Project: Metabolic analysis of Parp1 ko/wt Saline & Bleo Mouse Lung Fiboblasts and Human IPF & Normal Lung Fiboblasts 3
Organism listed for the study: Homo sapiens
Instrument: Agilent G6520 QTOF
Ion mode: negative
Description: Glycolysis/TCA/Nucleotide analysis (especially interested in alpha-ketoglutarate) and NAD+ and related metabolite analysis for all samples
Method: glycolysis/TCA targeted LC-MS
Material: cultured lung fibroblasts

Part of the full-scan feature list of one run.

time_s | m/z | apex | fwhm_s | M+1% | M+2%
1505 | 1007.999 | 7.0e2 | 50 | - | -
1505 | 603.959 | 6.5e2 | 14 | - | -
1506 | 1080.008 | 8.7e2 | 190 | - | -
1506 | 192.903 | 7.2e2 | 19 | - | -
1506 | 311.909 | 5.8e2 | 21 | - | -
1507 | 332.914 | 1.2e3 | 67 | - | -
1510 | 176.042 | 9.8e2 | 8 | - | -
1510 | 338.992 | 6.6e2 | 5 | - | -
1512 | 989.012 | 6.5e2 | 17 | - | -
1513 | 396.863 | 6.6e2 | 28 | - | -
1514 | 248.970 | 7.5e2 | 25 | - | -
1515 | 311.905 | 7.1e2 | 19 | - | -
1515 | 313.907 | 5.9e2 | 33 | - | -
1516 | 909.055 | 6.3e2 | 34 | - | -
1518 | 233.923 | 1.4e3 | 50 | - | -
1518 | 208.070 | 7.0e2 | 35 | - | -
1519 | 306.076 | 8.5e2 | 35 | - | -
1520 | 310.900 | 8.4e2 | 95 | - | -
1521 | 259.920 | 1.1e3 | 24 | - | -
1522 | 959.988 | 1.7e3 | 18 | - | -
1522 | 305.021 | 1.4e3 | 3 | - | -
1522 | 857.973 | 1.2e3 | 178 | - | -
1522 | 978.978 | 1.1e3 | 33 | - | -
1522 | 728.994 | 9.8e2 | 13 | - | -
1522 | 693.969 | 9.7e2 | 6 | - | -
1522 | 1046.006 | 8.5e2 | 19 | - | -
1522 | 999.022 | 8.0e2 | 3 | - | -
1523 | 249.036 | 1.5e3 | 78 | - | -
1524 | 306.074 | 9.7e2 | 77 | - | -
1524 | 191.020 | 8.7e2 | 17 | - | -
1524 | 186.971 | 6.1e2 | 34 | - | -
1525 | 157.122 | 1.1e3 | 47 | - | -
1526 | 241.215 | 8.1e2 | 8 | - | -
1526 | 364.887 | 7.2e2 | 26 | - | -
1527 | 257.922 | 1.1e3 | 9 | - | -
1527 | 311.911 | 7.6e2 | 16 | - | -
1527 | 211.928 | 6.6e2 | 13 | - | -
1528 | 261.058 | 1.5e3 | 12 | - | -
1528 | 581.952 | 1.2e3 | 9 | - | -
1528 | 305.023 | 1.2e3 | 5 | - | -
1528 | 223.020 | 9.1e2 | 7 | - | -
1528 | 999.012 | 6.0e2 | 8 | - | -
1529 | 176.045 | 1.1e3 | 29 | - | -
1529 | 335.899 | 6.8e2 | 28 | - | -
1529 | 281.248 | 6.7e2 | 15 | - | -
1530 | 193.053 | 1.2e3 | 39 | - | -
1530 | 256.235 | 1.1e3 | 76 | - | -
1530 | 866.000 | 6.4e2 | 47 | - | -
1531 | 260.915 | 6.6e2 | 17 | - | -
1533 | 332.916 | 9.4e2 | 14 | - | -
1533 | 982.507 | 5.7e2 | 10 | - | -
1534 | 959.969 | 9.4e2 | 8 | - | -
1534 | 248.042 | 8.0e2 | 31 | - | -
1534 | 176.985 | 7.5e2 | 7 | - | -
1535 | 156.945 | 1.3e3 | 58 | - | -
1535 | 255.821 | 6.9e2 | 19 | - | -
1536 | 285.099 | 1.1e3 | 32 | - | -
1536 | 325.013 | 7.3e2 | 8 | - | -
1538 | 194.902 | 7.1e2 | 5 | - | -
1538 | 299.003 | 6.9e2 | 67 | - | -
1539 | 856.978 | 7.6e2 | 102 | - | -
1539 | 248.970 | 6.7e2 | 13 | - | -
1540 | 234.921 | 1.2e3 | 44 | - | -
1540 | 115.076 | 1.0e3 | 10 | - | -
1541 | 132.937 | 7.5e2 | 23 | - | -
1541 | 152.937 | 6.9e2 | 18 | - | -
1542 | 223.017 | 8.8e2 | 10 | - | -
1542 | 387.023 | 8.2e2 | 3 | - | -
1542 | 305.020 | 7.5e2 | 9 | - | -
1542 | 246.888 | 7.4e2 | 56 | - | -
1542 | 211.931 | 5.9e2 | 14 | - | -
1542 | 270.880 | 5.8e2 | 7 | - | -
1543 | 284.268 | 7.6e2 | 8 | - | -
1543 | 1177.245 | 6.5e2 | 9 | - | -
1545 | 214.911 | 7.2e2 | 9 | - | -
1545 | 287.910 | 6.7e2 | 39 | - | -
1546 | 233.923 | 1.2e3 | 40 | - | -
1547 | 284.263 | 5.9e2 | 9 | - | -
1548 | 128.034 | 1.3e3 | 46 | - | -
1549 | 157.121 | 9.3e2 | 61 | - | -
1550 | 984.000 | 1.5e3 | 6 | - | -
1550 | 959.979 | 1.2e3 | 81 | - | -
1550 | 311.908 | 7.9e2 | 25 | - | -
1550 | 186.974 | 7.1e2 | 13 | - | -
1551 | 581.960 | 1.3e3 | 5 | - | -
1551 | 728.996 | 8.1e2 | 9 | - | -
1551 | 999.013 | 7.4e2 | 11 | - | -
1551 | 313.906 | 7.1e2 | 27 | - | -
1551 | 709.939 | 6.2e2 | 15 | - | -
1551 | 338.895 | 6.0e2 | 50 | - | -
1553 | 209.933 | 1.1e3 | 53 | - | -
1554 | 194.906 | 8.3e2 | 45 | - | -
1555 | 259.920 | 1.0e3 | 45 | - | -
1555 | 260.918 | 7.6e2 | 50 | - | -
1555 | 230.915 | 7.1e2 | 25 | - | -
1555 | 335.901 | 6.2e2 | 19 | - | -
1557 | 270.934 | 8.3e2 | 38 | - | -
1557 | 94.980 | 6.8e2 | 56 | - | -
1557 | 248.043 | 6.6e2 | 49 | - | -
1557 | 982.390 | 6.3e2 | 6 | - | -
